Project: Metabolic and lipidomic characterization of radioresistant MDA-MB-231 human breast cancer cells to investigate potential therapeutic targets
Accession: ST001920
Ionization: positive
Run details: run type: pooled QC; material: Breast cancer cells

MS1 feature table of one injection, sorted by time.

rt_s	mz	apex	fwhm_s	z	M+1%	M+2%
21	789.8	2.8e4	4	-	-	-
21	687.2	2.3e4	9	-	-	-
21	791.2	2.1e4	3	-	-	-
21	754.5	2.0e4	2	-	-	-
21	810.0	1.8e4	3	-	-	-
21	578.2	3.7e4	7	-	-	-
21	616.6	2.3e4	8	-	-	-
21	686.2	2.3e4	4	-	-	-
21	606.8	1.9e4	7	-	-	-
21	735.4	1.8e4	8	-	-	-
21	735.6	1.7e4	6	-	-	-
21	564.1	2.8e4	3	-	-	-
21	609.4	2.2e4	0	-	-	-
21	675.9	2.1e4	8	-	-	-
21	627.8	2.0e4	11	-	-	-
21	480.7	1.9e4	4	-	-	-
21	633.0	1.9e4	9	-	-	-
21	784.0	1.8e4	2	-	-	-
21	986.2	2.3e4	10	-	-	-
21	797.4	2.2e4	6	-	-	-
21	814.3	2.0e4	4	-	-	-
21	776.3	2.0e4	10	-	-	-
21	795.5	1.8e4	3	-	-	-
21	1072.3	1.8e4	3	-	-	-
21	776.0	2.4e4	8	-	-	-
21	684.0	2.3e4	11	-	-	-
21	1036.7	2.3e4	7	-	-	-
22	579.3	3.0e4	3	-	-	-
22	590.9	2.0e4	19	-	-	-
22	1015.4	1.7e4	8	-	-	-
22	611.3	3.7e4	4	-	-	-
22	799.1	2.8e4	13	-	-	-
22	820.9	2.5e4	12	-	-	-
22	805.5	2.3e4	1	-	-	-
22	797.7	2.2e4	2	-	-	-
22	1056.9	2.0e4	4	1	83	-
22	834.7	1.9e4	1	1	78	-
22	766.4	1.8e4	2	-	-	-
22	843.4	1.8e4	7	-	-	-
22	641.0	2.1e4	5	-	-	-
22	770.4	2.1e4	6	-	-	-
22	1013.7	3.7e4	1	-	-	-
22	746.5	3.7e4	2	-	-	-
22	595.2	3.4e4	4	-	-	-
22	896.1	2.9e4	15	-	-	-
22	985.3	2.4e4	4	-	-	-
22	596.0	2.3e4	5	-	-	-
22	794.5	2.1e4	4	-	-	-
22	721.0	1.8e4	1	-	-	-
22	613.4	2.6e4	1	-	-	-
22	624.6	2.6e4	11	-	-	-
22	822.3	2.6e4	4	-	-	-
22	1035.4	2.4e4	12	-	-	-
22	798.8	2.4e4	10	-	-	-
22	833.2	2.3e4	9	-	-	-
22	623.2	2.3e4	3	-	-	-
22	1014.4	3.4e4	12	-	-	-
22	798.8	2.5e4	4	-	-	-
22	943.7	1.9e4	1	-	-	-
22	806.5	1.9e4	1	-	-	-
22	685.4	1.8e4	1	-	-	-
22	613.0	3.2e4	7	-	-	-
22	1045.2	3.1e4	1	-	-	-
22	818.1	3.1e4	1	-	-	-
22	576.0	2.3e4	2	-	-	-
22	533.1	2.3e4	2	-	-	-
22	810.4	2.2e4	4	-	-	-
22	825.2	2.1e4	5	-	-	-
22	797.5	2.0e4	12	-	-	-
22	1041.5	1.9e4	3	-	-	-
22	721.3	2.8e4	1	-	-	-
22	986.3	2.5e4	6	-	-	-
22	641.3	2.4e4	1	-	-	-
22	832.1	2.2e4	2	-	-	-
22	504.6	2.1e4	3	-	-	-
22	744.4	2.0e4	7	-	-	-
22	810.9	1.8e4	2	-	-	-
23	609.2	3.6e4	11	-	-	-
23	608.7	3.2e4	6	-	-	-
23	523.2	2.5e4	4	-	-	-
23	1060.1	2.2e4	3	-	-	-
23	706.5	2.1e4	9	-	-	-
23	484.9	1.9e4	5	-	-	-
23	772.9	1.9e4	1	-	-	-
23	641.6	1.8e4	1	-	-	-
23	537.3	1.8e4	5	-	-	-
23	1040.4	1.7e4	7	-	-	-
23	564.2	2.4e4	7	-	-	-
23	599.1	1.9e4	5	-	-	-
23	537.2	1.9e4	6	-	-	-
23	685.5	1.8e4	1	-	-	-
23	820.3	3.7e4	4	1	74	-
23	1168.9	2.3e4	4	-	-	-
23	1034.6	2.1e4	4	-	-	-
23	616.9	2.1e4	4	-	-	-
23	826.1	2.0e4	6	-	-	-
23	985.3	2.9e4	3	1	77	-
23	1034.9	2.4e4	8	-	-	-
23	775.1	2.4e4	17	-	-	-
23	748.5	2.3e4	5	-	-	-
23	732.0	2.3e4	1	-	-	-
23	593.7	2.3e4	3	-	-	-
23	622.6	2.0e4	5	-	-	-
23	817.5	3.7e4	15	-	-	-
23	508.6	2.8e4	5	-	-	-
23	607.4	2.3e4	2	-	-	-
23	931.8	2.0e4	1	-	-	-
23	640.6	1.7e4	2	-	-	-
23	833.9	2.5e4	6	-	-	-
23	607.7	2.3e4	10	-	-	-
23	783.5	2.3e4	8	-	-	-
23	616.3	2.1e4	10	-	-	-
23	719.4	1.8e4	12	-	-	-
23	1070.4	1.8e4	1	-	-	-
23	625.5	2.2e4	28	-	-	-
23	632.8	2.1e4	6	-	-	-
23	820.8	2.1e4	2	-	-	-
23	780.5	2.0e4	5	-	-	-
23	795.7	1.8e4	3	-	-	-
23	598.8	1.8e4	7	-	-	-
23	836.6	1.8e4	3	-	-	-
24	782.3	2.2e4	2	-	-	-
24	1168.4	2.0e4	4	-	-	-
24	817.1	3.2e4	6	-	-	-
24	747.6	2.2e4	2	-	-	-
24	791.2	2.0e4	5	-	-	-
24	730.5	1.9e4	5	-	-	-
24	597.9	1.8e4	5	-	-	-
24	768.5	2.9e4	7	1	58	-
24	703.5	2.6e4	11	-	-	-
24	642.3	2.0e4	4	-	-	-
24	806.3	1.9e4	11	-	-	-
24	826.9	1.7e4	6	-	-	-
24	814.5	2.8e4	2	-	-	-
24	718.5	2.4e4	8	-	-	-
24	687.1	2.1e4	2	-	-	-
24	626.1	2.0e4	1	-	-	-
24	598.0	1.9e4	6	-	-	-
24	583.0	1.9e4	1	-	-	-
24	1009.3	3.7e4	8	-	-	-
24	746.5	2.9e4	4	-	-	-
24	576.2	2.8e4	2	-	-	-
24	806.5	2.6e4	3	-	-	-
24	504.6	2.4e4	6	-	-	-
24	600.7	2.0e4	4	-	-	-
24	894.8	2.0e4	11	-	-	-
24	792.6	1.8e4	1	-	-	-
24	984.7	1.8e4	5	-	-	-
24	837.8	1.8e4	2	-	-	-
24	721.3	3.0e4	2	-	-	-
24	822.6	2.7e4	4	-	-	-
24	613.2	2.3e4	2	-	-	-
24	811.0	2.3e4	1	-	-	-
24	688.5	2.0e4	2	-	-	-
24	796.8	1.8e4	4	-	-	-
24	576.8	3.1e4	8	-	-	-
24	706.7	2.3e4	4	-	-	-
24	668.2	2.3e4	1	-	-	-
24	896.6	2.2e4	10	-	-	-
24	784.1	2.1e4	1	-	-	-
24	782.9	2.0e4	1	-	-	-
24	522.3	2.0e4	6	-	-	-
24	752.3	2.0e4	2	-	-	-
24	565.2	1.8e4	3	-	-	-
24	680.5	1.7e4	3	-	-	-
24	592.6	3.0e4	11	-	-	-
24	1167.9	2.3e4	1	-	-	-
24	1039.4	2.0e4	4	-	-	-
24	1042.0	2.0e4	4	-	-	-
24	532.5	2.0e4	1	-	-	-
24	688.3	1.9e4	4	1	61	-
25	595.4	3.1e4	6	-	-	-
25	733.5	3.0e4	5	1	67	-
25	601.0	1.8e4	5	-	-	-
25	782.6	3.2e4	8	-	-	-
25	844.0	2.0e4	1	-	-	-
25	703.9	2.0e4	2	-	-	-
25	671.6	1.9e4	2	-	-	-
25	591.0	2.5e4	6	-	-	-
25	796.9	2.2e4	5	-	-	-
25	1070.7	2.1e4	4	-	-	-
25	828.8	2.0e4	1	1	77	-
25	630.9	1.9e4	9	-	-	-
25	772.5	1.8e4	1	-	-	-
25	835.0	2.1e4	1	-	-	-
25	799.9	3.3e4	8	-	-	-
25	615.2	2.7e4	5	-	-	-
25	564.3	2.4e4	2	-	-	-
25	609.5	2.2e4	1	-	-	-
25	769.4	1.8e4	3	-	-	-
25	826.5	1.8e4	5	-	-	-
25	986.5	2.1e4	3	-	-	-
25	630.5	2.0e4	3	-	-	-
25	718.5	3.2e4	3	1	55	-
25	576.6	3.1e4	13	-	-	-
25	734.6	3.0e4	10	-	-	-
25	704.6	2.2e4	5	-	-	-
25	816.9	2.9e4	12	-	-	-
25	704.9	2.4e4	3	-	-	-
25	575.9	2.3e4	9	-	-	-
